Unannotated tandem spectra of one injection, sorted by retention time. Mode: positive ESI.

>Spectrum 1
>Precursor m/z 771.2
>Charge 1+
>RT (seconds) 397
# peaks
[147.2,100]
[173.5,52]
[191.3,38]
[95.1,24]
[771.2,21]
[718.1,19]
[145.2,17]
[235.3,15]
[118.1,14]
[189.3,11]
[165.2,10]
[719.1,8]
[121.2,6]
[356.1,6]
[89.1,5]
[560.1,5]
[290.8,5]
[275.2,4]
[144.2,4]
[133.2,4]
[248.2,4]
[186.3,4]
[87.1,4]

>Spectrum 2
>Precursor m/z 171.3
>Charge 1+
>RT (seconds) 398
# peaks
[171.3,100]
[72.1,89]
[89.2,60]
[55.1,30]
[83.2,20]
[149.1,6]
[57.1,6]
[130.3,5]
[130.2,4]
[89.0,4]
[131.1,4]

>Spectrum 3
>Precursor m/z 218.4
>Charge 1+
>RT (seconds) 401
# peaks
[218.4,100]
[177.1,14]
[88.2,13]
[200.4,7]
[115.1,7]
[106.2,6]
[70.1,6]
[57.1,4]
[102.2,4]
[173.1,3]
[71.2,2]
[97.1,2]
[155.1,2]
[56.0,1]
[218.4,1]
[195.2,1]
[173.5,1]
[183.3,1]
[138.1,1]
[136.1,1]
[133.1,1]
[105.1,1]
[159.1,1]

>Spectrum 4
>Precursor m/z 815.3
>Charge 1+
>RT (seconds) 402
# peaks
[173.5,100]
[147.2,41]
[191.3,27]
[145.2,14]
[95.1,10]
[478.8,9]
[235.3,9]
[430.8,8]
[267.7,8]
[793.8,8]
[253.8,7]
[284.7,7]
[131.0,7]
[384.4,7]
[276.5,7]
[118.1,6]
[162.4,6]
[127.4,6]
[117.3,5]
[101.6,5]
[126.8,5]
[125.0,5]
[102.6,5]
[105.2,5]
[126.4,5]
[90.6,5]

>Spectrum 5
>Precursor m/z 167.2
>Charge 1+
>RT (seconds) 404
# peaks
[85.0,100]
[103.1,20]
[126.1,13]
[57.0,10]
[144.1,10]
[121.1,8]

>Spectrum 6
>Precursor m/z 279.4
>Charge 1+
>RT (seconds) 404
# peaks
[279.4,100]
[219.3,32]
[201.2,12]
[149.2,4]
[216.1,3]
[172.1,2]
[173.5,2]
[220.3,1]

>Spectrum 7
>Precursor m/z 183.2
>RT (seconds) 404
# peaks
[114.1,100]
[57.0,20]
[119.1,20]
[142.1,17]
[132.1,17]
[73.0,11]
[91.0,10]
[160.1,7]
[60.0,7]
[101.1,7]
[98.1,6]
[155.1,6]
[142.1,6]
[183.4,5]
[123.2,5]
[173.5,4]
[146.8,4]

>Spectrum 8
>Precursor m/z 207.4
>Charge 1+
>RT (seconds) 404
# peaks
[89.1,100]
[57.1,55]
[55.1,27]
[133.2,13]
[151.2,11]
[101.2,8]
[83.2,7]
[85.0,7]

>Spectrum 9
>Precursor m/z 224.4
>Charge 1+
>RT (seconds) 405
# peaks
[89.1,100]
[207.4,39]
[151.2,33]
[57.1,31]
[133.2,27]
[55.1,17]
[224.4,14]
[145.3,12]
[101.2,9]
[114.1,9]
[93.2,8]
[165.2,7]
[83.2,6]
[142.1,5]

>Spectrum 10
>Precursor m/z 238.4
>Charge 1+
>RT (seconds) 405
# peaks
[89.1,100]
[207.4,99]
[151.2,43]
[133.2,33]
[145.3,20]
[55.1,13]
[57.1,12]
[238.4,10]
[101.2,9]
[173.5,8]
[197.3,6]
[146.8,5]
[238.4,5]
[146.9,5]
[178.5,4]
[85.9,4]
[150.6,4]
[146.9,4]
[127.9,4]
[62.6,4]
[111.4,4]

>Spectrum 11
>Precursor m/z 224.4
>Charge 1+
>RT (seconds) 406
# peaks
[85.0,100]
[162.2,47]
[144.1,45]
[118.1,28]
[103.1,18]
[162.1,13]
[126.1,10]
[117.1,9]
[89.1,8]
[116.1,8]
[134.1,5]
[100.1,5]
[91.2,5]
[98.1,5]
[144.1,5]
[209.4,4]
[121.1,4]

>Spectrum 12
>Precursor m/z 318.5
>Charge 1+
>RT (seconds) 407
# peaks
[196.3,100]
[318.5,64]
[82.1,18]
[173.5,9]
[150.2,6]
[197.3,6]

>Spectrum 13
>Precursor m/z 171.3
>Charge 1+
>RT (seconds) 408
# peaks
[171.3,100]
[72.1,84]
[89.2,66]
[55.1,26]
[83.2,23]
[149.1,4]

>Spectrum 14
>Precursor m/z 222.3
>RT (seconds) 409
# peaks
[222.3,100]
[58.1,52]
[119.2,41]
[178.3,37]
[135.2,31]
[91.1,29]
[112.1,25]
[163.2,19]
[118.2,9]
[140.1,8]
[59.1,7]
[113.1,6]
[222.4,6]
[173.5,5]
[146.9,5]
[141.1,5]
[222.4,5]
[140.1,4]
[146.9,4]
[161.5,4]
[147.9,3]
[60.1,3]
[65.6,3]
[85.5,3]
[138.8,3]
[149.2,3]
[96.1,3]
[175.2,3]

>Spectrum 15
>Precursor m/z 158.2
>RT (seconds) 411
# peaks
[158.2,100]
[158.3,15]
[85.1,15]
[158.3,9]
[110.2,9]
[68.1,7]
[116.1,5]
[95.2,4]
[74.1,4]
[67.7,4]
[158.3,3]
[142.2,3]
[60.2,3]

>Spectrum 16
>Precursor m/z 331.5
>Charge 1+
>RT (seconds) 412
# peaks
[331.5,100]
[149.2,15]
[173.5,8]
[331.5,4]
[286.2,3]
[113.9,2]
[184.9,2]
[183.3,2]
[65.7,2]
[210.5,2]
[106.5,2]
[63.5,2]
[320.3,1]

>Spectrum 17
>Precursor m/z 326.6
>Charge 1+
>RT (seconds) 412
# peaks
[59.1,100]
[117.2,26]
[309.5,20]
[173.5,15]
[99.1,11]
[175.3,9]
[183.3,6]
[324.9,5]
[124.8,5]
[285.2,4]
[112.9,4]
[286.3,4]
[87.7,4]
[70.9,4]
[193.8,4]

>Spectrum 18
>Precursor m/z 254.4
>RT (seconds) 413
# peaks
[198.3,100]
[85.0,64]
[254.4,55]
[126.1,29]
[144.1,26]
[103.1,16]
[158.2,13]
[173.5,9]
[146.9,9]
[214.3,7]
[108.2,7]
[161.6,6]
[165.7,6]
[120.2,5]
[147.9,5]
[175.5,5]
[62.4,5]
[57.9,5]

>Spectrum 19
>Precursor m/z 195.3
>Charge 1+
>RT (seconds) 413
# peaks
[89.1,100]
[114.1,78]
[132.1,43]
[195.3,37]
[73.0,32]
[195.3,32]
[110.1,31]
[72.0,21]
[155.1,21]
[133.2,20]
[173.5,19]
[138.2,17]
[136.2,15]
[154.1,13]
[91.0,13]
[113.1,12]
[113.1,9]
[135.2,8]
[173.5,7]
[72.0,7]
[85.3,6]
[80.6,6]
[170.4,6]
[132.7,6]
[71.6,5]
[77.3,5]

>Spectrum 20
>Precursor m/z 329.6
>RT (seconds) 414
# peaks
[114.2,100]
[329.5,34]
[228.4,23]
[238.1,20]
[329.6,19]
[173.5,12]
[245.4,9]
[266.2,8]
[248.1,6]
[220.1,6]
[227.4,6]
[95.9,4]
[99.1,4]
[231.5,4]
[94.8,4]
[221.1,4]
[146.8,4]
[311.5,4]

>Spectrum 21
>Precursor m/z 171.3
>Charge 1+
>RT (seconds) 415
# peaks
[171.3,100]
[72.1,82]
[89.2,60]
[55.1,24]
[83.2,21]

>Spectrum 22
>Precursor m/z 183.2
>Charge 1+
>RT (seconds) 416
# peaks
[114.1,100]
[119.1,74]
[132.1,51]
[142.1,45]
[155.1,34]
[73.0,24]
[60.0,18]
[57.0,16]
[123.2,15]
[142.1,13]
[183.4,13]
[173.5,12]
[160.1,12]
[91.0,10]
[183.2,9]
[95.2,7]
[140.8,6]
[99.1,6]
[141.2,6]
[51.1,6]
[108.2,6]
[58.1,6]
[104.0,5]
[58.3,5]
[167.8,5]

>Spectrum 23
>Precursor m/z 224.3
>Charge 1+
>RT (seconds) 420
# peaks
[224.3,100]
[93.2,53]
[114.1,45]
[165.2,38]
[121.2,24]
[160.1,22]
[132.1,21]
[79.1,17]
[142.1,15]
[58.1,14]
[155.1,12]
[183.2,11]
[91.1,11]
[60.1,7]
[95.1,5]
[119.2,5]
[156.1,4]
[73.0,4]
[201.2,3]
[57.0,3]
[89.1,3]

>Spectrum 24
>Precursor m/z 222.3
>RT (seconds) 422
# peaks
[222.3,100]
[58.1,50]
[119.2,45]
[178.3,44]
[135.2,26]
[91.1,23]
[163.2,21]
[112.1,15]
[118.2,10]
[173.5,9]
[222.4,8]
[158.1,6]
[130.1,6]
[107.2,6]
[181.2,5]
[140.1,5]
[153.1,5]
[140.1,5]
[60.1,5]
[59.1,4]
[132.5,3]
[195.7,3]
[65.4,3]
[113.1,3]
[190.3,3]
[113.1,3]
[55.6,3]
[82.1,3]

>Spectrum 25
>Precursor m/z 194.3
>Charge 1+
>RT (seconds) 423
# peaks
[194.3,100]
[135.2,90]
[58.1,25]
[130.1,15]
[107.2,14]
[112.1,10]
[173.5,8]
[102.1,6]
[148.2,6]
[176.2,6]
[149.2,5]
[110.1,5]
[112.1,5]
[71.0,4]
[71.0,4]

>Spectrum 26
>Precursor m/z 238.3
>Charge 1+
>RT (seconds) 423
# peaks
[238.3,100]
[148.2,31]
[182.3,13]
[83.1,9]
[58.1,8]
[238.4,7]
[156.2,7]
[108.2,7]
[56.1,3]
[173.5,3]
[173.5,3]
[124.2,2]
[123.2,2]
[131.2,2]
[197.3,2]
[87.1,2]
[165.3,2]
[182.2,2]
[114.2,1]
[74.1,1]

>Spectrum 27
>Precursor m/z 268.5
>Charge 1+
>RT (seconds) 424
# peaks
[89.1,100]
[251.4,69]
[133.2,30]
[195.3,24]
[57.1,21]
[145.3,17]
[173.5,15]
[177.3,13]
[173.5,11]
[55.1,10]
[73.1,7]
[64.0,6]
[101.2,6]
[245.8,6]
[59.1,5]
[71.6,5]
[139.5,5]
[105.0,5]
[62.7,5]
[199.1,5]
[106.1,5]
[110.9,4]

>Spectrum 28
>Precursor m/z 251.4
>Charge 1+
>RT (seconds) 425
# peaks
[89.1,100]
[59.1,22]
[57.1,22]
[133.2,21]
[55.1,13]
[206.1,11]
[173.5,11]
[251.4,10]
[145.3,9]
[101.2,9]
[195.3,7]
[177.3,5]
[83.2,5]
[188.1,5]

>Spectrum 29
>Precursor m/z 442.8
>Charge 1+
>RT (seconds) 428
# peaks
[442.8,100]
[114.2,95]
[228.4,42]
[341.6,38]
[173.5,22]
[245.4,19]
[358.6,19]
[424.7,14]
[173.5,14]
[340.6,14]
[311.5,7]
[115.2,6]
[422.0,6]
[112.2,5]
[70.5,5]
[184.4,5]
[77.6,5]
[76.4,5]
[105.0,5]
[74.1,5]

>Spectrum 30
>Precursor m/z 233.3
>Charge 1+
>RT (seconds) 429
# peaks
[233.3,100]
[108.1,28]
[173.5,17]
[152.1,14]
[106.1,10]
[170.1,9]
[59.1,7]
[140.7,7]
[181.6,6]
[94.9,6]
[201.1,6]
[120.1,6]
[168.1,6]
[71.1,6]
[90.1,6]
[127.3,6]
[83.5,5]
[96.7,5]
[117.2,5]
[93.9,5]

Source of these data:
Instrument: Orbitrap ID-X
This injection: run type: blank; method: Orbitrap ID-X, positive mode, MS2
Study: DOM Interlab-LCMS 2021 - lab13
